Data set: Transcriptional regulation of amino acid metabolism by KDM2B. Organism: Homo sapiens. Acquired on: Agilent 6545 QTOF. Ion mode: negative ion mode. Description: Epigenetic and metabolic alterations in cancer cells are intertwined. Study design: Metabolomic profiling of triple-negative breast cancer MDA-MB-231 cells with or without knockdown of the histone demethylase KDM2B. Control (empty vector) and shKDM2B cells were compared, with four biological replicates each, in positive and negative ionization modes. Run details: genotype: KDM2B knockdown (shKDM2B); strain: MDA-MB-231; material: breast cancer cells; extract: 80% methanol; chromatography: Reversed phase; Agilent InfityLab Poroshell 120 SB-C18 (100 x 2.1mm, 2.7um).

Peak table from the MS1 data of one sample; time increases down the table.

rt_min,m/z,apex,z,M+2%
1.43,514.961,4.9e4,-,-
1.43,535.037,4.4e4,-,-
1.43,482.102,4.1e4,-,-
1.44,102.018,2.6e5,-,-
1.44,625.946,2.6e5,-,-
1.44,203.103,2.0e5,-,-
1.44,230.991,1.8e5,-,-
1.44,663.969,1.8e5,-,-
1.44,196.028,1.1e5,-,-
1.44,539.994,1.1e5,-,-
1.44,764.052,9.8e4,-,-
1.44,591.948,9.4e4,-,-
1.44,297.070,7.7e4,-,-
1.44,510.005,7.2e4,-,-
1.44,784.059,6.4e4,-,-
1.44,762.078,6.3e4,-,-
1.44,852.005,4.8e4,-,-
1.44,404.999,4.5e4,-,-
1.46,270.913,3.3e5,-,-
1.46,201.001,2.7e5,-,-
1.46,457.049,2.6e5,-,-
1.46,250.928,2.4e5,-,-
1.46,421.007,2.2e5,-,-
1.46,310.932,1.7e5,-,-
1.46,561.977,1.6e5,-,-
1.46,235.026,1.5e5,-,-
1.46,346.977,1.4e5,-,-
1.46,274.025,1.3e5,-,-
1.46,613.930,1.2e5,-,-
1.46,346.021,1.1e5,-,-
1.46,661.993,1.1e5,-,-
1.46,578.014,9.9e4,-,-
1.46,579.916,7.9e4,-,-
1.46,750.057,7.6e4,-,-
1.46,308.887,7.3e4,-,-
1.46,216.019,7.3e4,-,-
1.46,280.942,6.9e4,-,-
1.46,408.976,6.8e4,-,-
1.46,772.041,6.2e4,-,-
1.46,557.938,6.1e4,-,-
1.46,344.015,5.5e4,-,-
1.46,265.037,5.4e4,-,-
1.46,312.929,5.4e4,-,-
1.46,234.030,5.4e4,-,-
1.46,800.029,5.2e4,-,-
1.46,372.932,4.9e4,-,-
1.46,705.956,4.7e4,-,-
1.46,370.888,4.5e4,-,-
1.47,521.959,2.1e5,-,-
1.47,391.016,1.8e5,-,-
1.47,144.029,1.6e5,-,-
1.47,647.929,1.5e5,-,-
1.47,438.947,1.3e5,-,-
1.47,501.974,1.1e5,-,-
1.47,581.917,1.1e5,-,-
1.47,536.959,9.5e4,-,-
1.47,440.942,8.2e4,-,-
1.47,525.966,7.5e4,-,-
1.47,368.890,5.8e4,-,-
1.47,278.055,5.6e4,-,-
1.47,496.904,5.4e4,-,-
1.47,498.901,5.2e4,-,-
1.47,126.018,4.7e4,-,-
1.47,290.971,4.4e4,-,-
1.47,588.034,4.2e4,-,-
1.47,531.987,4.0e4,-,-
1.47,308.038,3.7e4,-,-
1.48,249.973,2.1e5,-,-
1.48,309.977,1.3e5,-,-
1.48,162.022,1.2e5,-,-
1.48,302.049,1.1e5,-,-
1.48,211.999,1.0e5,-,-
1.48,258.005,8.1e4,-,-
1.48,669.912,7.8e4,-,-
1.48,305.936,7.4e4,-,-
1.48,169.998,7.1e4,-,-
1.48,543.943,6.8e4,-,-
1.48,385.876,5.1e4,-,-
1.48,727.869,4.9e4,-,-
1.48,331.959,4.6e4,-,-
1.48,307.932,4.5e4,-,-
1.49,116.034,3.3e5,-,-
1.49,216.928,2.6e5,-,-
1.49,206.001,2.4e5,-,-
1.49,269.959,2.4e5,-,-
1.49,261.963,1.8e5,-,-
1.49,192.033,1.8e5,-,-
1.49,274.887,1.6e5,-,-
1.49,266.005,1.5e5,-,-
1.49,214.032,1.3e5,-,-
1.49,263.960,1.2e5,-,-
1.49,603.965,1.1e5,-,-
1.49,244.022,1.1e5,-,-
1.49,98.954,1.1e5,-,-
1.49,327.917,1.0e5,-,-
1.49,104.034,9.5e4,-,-
1.49,236.865,7.9e4,-,-
1.49,271.956,7.8e4,-,-
1.49,321.918,5.9e4,-,-
1.49,329.914,5.6e4,-,-
1.49,279.987,4.8e4,-,-
1.49,319.922,4.6e4,-,-
1.49,122.023,4.1e4,-,-
1.49,389.918,4.0e4,-,-
1.49,352.784,3.6e4,-,-
1.50,270.798,3.5e5,-,-
1.50,607.911,2.2e5,-,-
1.50,549.953,2.0e5,-,-
1.50,330.801,2.0e5,-,-
1.50,587.927,1.2e5,-,-
1.50,288.859,1.1e5,-,-
1.50,665.871,1.1e5,-,-
1.50,182.021,9.5e4,-,-
1.50,390.757,7.8e4,-,-
1.50,262.988,7.5e4,-,-
1.50,386.762,7.2e4,-,-
1.50,384.718,6.2e4,-,-
1.50,334.843,6.1e4,-,-
1.50,230.047,5.5e4,-,-
1.50,538.962,4.7e4,-,-
1.50,594.877,4.6e4,-,-
1.50,290.903,4.2e4,-,-
1.50,444.674,4.2e4,-,-
1.50,544.936,4.1e4,-,-
1.50,723.828,4.0e4,-,-
1.50,387.873,3.9e4,-,-
1.50,442.677,3.6e4,-,-
1.51,585.929,3.6e5,-,-
1.51,210.842,3.2e5,-,-
1.51,272.843,3.0e5,-,-
1.51,205.028,3.0e5,-,-
1.51,266.804,3.0e5,-,-
1.51,208.844,2.6e5,-,-
1.51,134.942,2.6e5,-,-
1.51,587.030,2.3e5,-,-
1.51,482.961,2.1e5,-,-
1.51,566.051,1.9e5,1,-
1.51,198.917,1.9e5,-,-
1.51,278.830,1.6e5,-,-
1.51,234.868,1.4e5,-,-
1.51,328.804,1.4e5,-,-
1.51,326.759,1.4e5,-,-
1.51,276.832,1.2e5,-,-
1.51,388.759,9.4e4,-,-
1.51,155.045,7.6e4,-,-
1.51,324.762,7.2e4,-,-
1.51,609.909,6.5e4,-,-
1.51,244.897,6.4e4,-,-
1.51,284.775,5.9e4,-,-
1.51,292.827,5.9e4,-,-
1.51,667.868,5.8e4,-,-
1.51,392.802,5.2e4,-,-
1.51,294.824,5.2e4,-,-
1.51,314.835,5.1e4,-,-
1.51,100.007,4.9e4,-,-
1.51,244.130,4.3e4,-,-
1.51,157.026,4.1e4,-,-
1.51,410.742,4.0e4,-,-
1.51,725.825,4.0e4,-,-
1.51,312.885,3.9e4,-,-
1.51,239.044,3.9e4,-,-
1.51,359.168,3.6e4,-,-
1.53,228.902,1.8e5,-,-
1.53,140.912,1.4e5,-,-
1.53,286.861,1.2e5,-,-
1.53,230.899,1.2e5,-,-
1.53,234.894,1.1e5,-,-
1.53,298.887,1.1e5,-,-
1.53,296.889,9.5e4,-,-
1.53,289.058,8.9e4,-,-
1.53,503.959,7.8e4,-,-
1.53,504.943,6.7e4,-,-
1.53,242.078,5.3e4,-,-
1.53,346.817,5.0e4,-,-
1.53,364.878,5.0e4,-,-
1.53,506.156,4.9e4,-,-
1.53,374.907,4.8e4,-,-
1.53,745.971,4.7e4,-,-
1.53,308.916,4.7e4,-,-
1.53,296.044,4.5e4,-,-
1.53,168.835,4.4e4,-,-
1.53,258.873,4.2e4,-,-
1.53,166.832,4.2e4,-,-
1.53,266.905,4.2e4,-,-
1.53,390.115,4.2e4,-,-
1.53,274.062,4.1e4,-,-
1.53,316.832,3.8e4,-,-
1.53,238.085,3.6e4,-,-
1.54,166.995,3.3e5,-,-
1.54,264.973,2.0e5,-,-
1.54,194.058,1.6e5,-,-
1.54,282.914,1.5e5,-,-
1.54,235.039,1.4e5,-,-
1.54,320.092,1.3e5,-,-
1.54,199.037,1.2e5,-,-
1.54,213.001,9.3e4,-,-
1.54,240.928,9.1e4,-,-
1.54,316.947,9.0e4,-,-
1.54,284.910,8.9e4,-,-
1.54,119.945,8.6e4,-,-
